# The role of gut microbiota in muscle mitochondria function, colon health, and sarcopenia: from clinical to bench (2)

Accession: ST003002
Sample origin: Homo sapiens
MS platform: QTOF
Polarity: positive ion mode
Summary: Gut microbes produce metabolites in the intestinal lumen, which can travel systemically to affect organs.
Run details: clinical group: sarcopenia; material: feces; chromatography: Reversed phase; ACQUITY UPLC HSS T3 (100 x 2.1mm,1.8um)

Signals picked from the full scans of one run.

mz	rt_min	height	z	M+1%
234.148	2.28	8.0e2	-	-
240.134	2.28	5.6e2	-	-
286.110	2.28	5.0e2	-	-
248.140	2.28	4.6e2	-	-
433.153	2.28	3.4e2	-	-
294.135	2.28	3.0e2	-	-
366.159	2.29	1.6e3	1	27
200.092	2.29	6.2e2	-	-
333.182	2.29	5.8e2	-	-
204.159	2.29	5.4e2	-	-
247.141	2.29	5.4e2	-	-
98.962	2.29	4.3e2	-	-
330.169	2.29	3.9e2	-	-
243.121	2.29	3.9e2	-	-
253.127	2.30	1.3e3	-	-
300.124	2.30	8.1e2	-	-
312.130	2.30	7.3e2	-	-
259.201	2.30	7.2e2	-	-
204.122	2.30	6.2e2	-	-
276.120	2.30	5.9e2	-	-
335.170	2.30	5.5e2	-	-
254.102	2.30	5.2e2	-	-
246.112	2.30	4.1e2	-	-
373.244	2.31	8.5e2	-	-
170.081	2.31	8.4e2	-	-
105.070	2.31	6.1e2	-	-
237.159	2.31	6.1e2	-	-
270.154	2.31	5.8e2	-	-
183.102	2.31	4.5e2	-	-
319.166	2.31	4.4e2	-	-
170.996	2.31	4.3e2	-	-
239.135	2.31	4.1e2	-	-
195.103	2.31	3.5e2	-	-
132.958	2.31	3.2e2	-	-
309.180	2.31	3.1e2	-	-
100.973	2.31	2.9e2	-	-
192.068	2.32	1.4e3	-	-
214.051	2.32	1.3e3	-	-
249.123	2.32	1.2e3	-	-
257.186	2.32	9.1e2	-	-
